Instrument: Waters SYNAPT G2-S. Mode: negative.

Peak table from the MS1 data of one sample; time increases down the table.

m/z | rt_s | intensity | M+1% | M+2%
144.924 | 630 | 1.8e2 | - | -
337.167 | 630 | 1.7e2 | - | -
251.130 | 630 | 1.7e2 | - | -
68.996 | 630 | 1.5e2 | - | -
310.149 | 630 | 1.5e2 | - | -
236.909 | 630 | 1.4e2 | - | -
963.657 | 633 | 2.2e2 | - | -
281.140 | 633 | 1.5e2 | - | -
309.207 | 633 | 1.5e2 | - | -
469.283 | 633 | 1.5e2 | - | -
224.129 | 633 | 1.4e2 | - | -
202.030 | 633 | 1.4e2 | - | -
379.214 | 633 | 1.2e2 | - | -
411.320 | 633 | 1.0e2 | - | -
325.162 | 636 | 2.1e2 | - | -
161.893 | 636 | 1.9e2 | - | -
519.371 | 636 | 1.8e2 | - | -
411.348 | 636 | 1.6e2 | - | -
337.187 | 641 | 2.3e2 | - | -
554.261 | 641 | 2.2e2 | - | -
349.240 | 641 | 1.4e2 | - | -
269.140 | 644 | 2.8e2 | - | -
354.219 | 644 | 2.4e2 | - | -
327.127 | 644 | 2.4e2 | - | -
467.410 | 644 | 1.8e2 | - | -
451.213 | 644 | 1.7e2 | - | -
405.190 | 644 | 1.2e2 | - | -
1064.668 | 647 | 1.9e2 | - | -
559.436 | 647 | 1.8e2 | - | -
311.224 | 647 | 1.8e2 | - | -
129.017 | 647 | 1.4e2 | - | -
157.931 | 647 | 1.3e2 | - | -
245.085 | 647 | 1.2e2 | - | -
788.986 | 650 | 2.2e2 | - | -
229.144 | 650 | 1.9e2 | - | -
237.080 | 650 | 1.7e2 | - | -
295.177 | 653 | 2.1e2 | - | -
391.252 | 653 | 2.0e2 | - | -
617.354 | 653 | 1.9e2 | - | -
461.162 | 653 | 1.8e2 | - | -
176.960 | 653 | 1.7e2 | - | -
383.352 | 653 | 1.7e2 | - | -
173.118 | 653 | 1.5e2 | - | -
295.156 | 653 | 1.5e2 | - | -
380.271 | 653 | 1.4e2 | - | -
118.966 | 653 | 1.3e2 | - | -
251.020 | 656 | 2.5e2 | - | -
387.114 | 656 | 2.5e2 | - | -
337.182 | 656 | 2.3e2 | - | -
229.090 | 656 | 2.1e2 | - | -
164.894 | 656 | 1.7e2 | - | -
964.654 | 656 | 1.5e2 | - | -
267.124 | 656 | 1.5e2 | - | -
453.396 | 656 | 1.0e2 | - | -
181.010 | 659 | 2.6e2 | - | -
179.038 | 659 | 2.5e2 | - | -
217.111 | 659 | 2.4e2 | - | -
280.967 | 659 | 2.4e2 | - | -
310.150 | 659 | 2.0e2 | - | -
614.396 | 659 | 1.7e2 | - | -
497.334 | 659 | 1.7e2 | - | -
429.154 | 659 | 1.6e2 | - | -
263.132 | 659 | 1.5e2 | - | -
183.103 | 659 | 1.1e2 | - | -
239.067 | 662 | 2.4e2 | - | -
315.255 | 662 | 2.2e2 | - | -
503.323 | 662 | 1.9e2 | - | -
181.052 | 662 | 1.7e2 | - | -
425.364 | 662 | 1.7e2 | - | -
179.882 | 662 | 1.6e2 | - | -
629.129 | 662 | 1.5e2 | - | -
499.364 | 665 | 1.8e2 | - | -
168.030 | 665 | 1.8e2 | - | -
479.373 | 665 | 1.8e2 | - | -
489.303 | 665 | 1.7e2 | - | -
210.041 | 665 | 1.6e2 | - | -
214.019 | 665 | 1.6e2 | - | -
367.358 | 665 | 1.4e2 | - | -
492.361 | 665 | 1.3e2 | - | -
167.108 | 670 | 1.9e2 | - | -
208.987 | 670 | 1.9e2 | - | -
251.096 | 670 | 1.7e2 | - | -
238.073 | 670 | 1.7e2 | - | -
533.386 | 670 | 1.6e2 | - | -
253.108 | 670 | 1.4e2 | - | -
185.010 | 670 | 1.3e2 | - | -
258.054 | 673 | 2.7e2 | - | -
223.007 | 673 | 2.3e2 | - | -
193.088 | 673 | 2.2e2 | - | -
240.027 | 673 | 1.8e2 | - | -
100.926 | 673 | 1.7e2 | - | -
287.186 | 673 | 1.6e2 | - | -
223.099 | 673 | 1.5e2 | - | -
440.188 | 673 | 1.5e2 | - | -
196.984 | 673 | 1.4e2 | - | -
544.315 | 676 | 2.1e2 | - | -
223.134 | 676 | 1.9e2 | - | -
250.146 | 676 | 1.9e2 | - | -
249.033 | 676 | 1.9e2 | - | -
263.166 | 676 | 1.6e2 | - | -
1018.662 | 676 | 1.6e2 | - | -
474.285 | 676 | 1.5e2 | - | -
327.263 | 679 | 2.3e2 | - | -
197.992 | 679 | 2.2e2 | - | -
292.947 | 679 | 2.1e2 | - | -
285.243 | 679 | 1.9e2 | - | -
559.436 | 679 | 1.8e2 | - | -
350.126 | 679 | 1.7e2 | - | -
505.354 | 679 | 1.6e2 | - | -
197.024 | 679 | 1.4e2 | - | -
378.920 | 679 | 1.4e2 | - | -
227.165 | 679 | 1.3e2 | - | -
441.253 | 682 | 2.6e2 | - | -
215.165 | 682 | 2.0e2 | - | -
225.078 | 682 | 2.0e2 | - | -
299.149 | 682 | 1.6e2 | - | -
245.084 | 682 | 1.5e2 | - | -
613.395 | 685 | 2.0e2 | - | -
287.223 | 685 | 1.6e2 | - | -
337.239 | 685 | 1.6e2 | - | -
384.935 | 685 | 1.4e2 | - | -
329.233 | 685 | 1.4e2 | - | -
156.982 | 685 | 1.3e2 | - | -
313.104 | 688 | 2.4e2 | - | -
398.233 | 688 | 2.0e2 | - | -
282.099 | 688 | 1.9e2 | - | -
138.103 | 688 | 1.5e2 | - | -
441.201 | 688 | 1.4e2 | - | -
339.254 | 688 | 1.4e2 | - | -
527.318 | 688 | 1.3e2 | - | -
214.145 | 688 | 1.1e2 | - | -
243.180 | 691 | 2.2e2 | - | -
323.222 | 691 | 2.0e2 | - | -
279.127 | 691 | 1.9e2 | - | -
114.988 | 691 | 1.9e2 | - | -
134.895 | 691 | 1.8e2 | - | -
267.196 | 691 | 1.8e2 | - | -
277.183 | 691 | 1.7e2 | - | -
338.208 | 691 | 1.7e2 | - | -
323.194 | 691 | 1.5e2 | - | -
202.030 | 691 | 1.5e2 | - | -
492.356 | 691 | 1.5e2 | - | -
341.144 | 691 | 1.5e2 | - | -
199.098 | 691 | 1.5e2 | - | -
86.986 | 691 | 1.3e2 | - | -
468.219 | 694 | 1.8e2 | - | -
129.017 | 694 | 1.7e2 | - | -
285.131 | 694 | 1.5e2 | - | -
315.251 | 694 | 1.2e2 | - | -
381.192 | 699 | 2.2e2 | - | -
101.981 | 699 | 1.8e2 | - | -
151.040 | 699 | 1.7e2 | - | -
239.093 | 699 | 1.3e2 | - | -
179.001 | 699 | 1.2e2 | - | -
453.396 | 699 | 1.2e2 | - | -
166.926 | 702 | 2.0e2 | - | -
179.037 | 702 | 1.7e2 | - | -
401.125 | 702 | 1.5e2 | - | -
199.026 | 702 | 1.4e2 | - | -
225.150 | 705 | 2.5e2 | - | -
222.086 | 705 | 1.7e2 | - | -
471.333 | 708 | 2.0e2 | - | -
220.146 | 708 | 2.0e2 | - | -
290.141 | 708 | 1.8e2 | - | -
365.153 | 708 | 1.6e2 | - | -
963.658 | 708 | 1.6e2 | - | -
354.202 | 708 | 1.5e2 | - | -
369.173 | 708 | 1.5e2 | - | -
399.274 | 708 | 1.5e2 | - | -
379.178 | 708 | 1.4e2 | - | -
222.041 | 711 | 1.9e2 | - | -
169.087 | 711 | 1.7e2 | - | -
968.667 | 711 | 1.6e2 | - | -
383.147 | 711 | 1.4e2 | - | -
229.144 | 711 | 1.2e2 | - | -
279.234 | 714 | 2.3e2 | - | -
146.986 | 714 | 2.3e2 | - | -
178.978 | 714 | 2.2e2 | - | -
669.459 | 714 | 1.6e2 | - | -
267.232 | 714 | 1.5e2 | - | -
349.240 | 714 | 1.5e2 | - | -
1018.661 | 714 | 1.4e2 | - | -
257.041 | 717 | 2.7e2 | - | -
379.216 | 717 | 1.9e2 | - | -
451.214 | 717 | 1.8e2 | - | -
295.176 | 717 | 1.8e2 | - | -
251.130 | 717 | 1.7e2 | - | -
158.893 | 717 | 1.6e2 | - | -
327.217 | 720 | 2.2e2 | - | -
942.655 | 720 | 2.0e2 | - | -
167.107 | 720 | 1.8e2 | - | -
278.139 | 720 | 1.7e2 | - | -
212.911 | 720 | 1.5e2 | - | -
181.053 | 720 | 1.3e2 | - | -
214.051 | 723 | 1.6e2 | - | -
492.347 | 723 | 1.5e2 | - | -
255.064 | 728 | 2.5e2 | - | -
285.243 | 728 | 1.8e2 | - | -
441.201 | 728 | 1.7e2 | - | -
354.151 | 728 | 1.3e2 | - | -
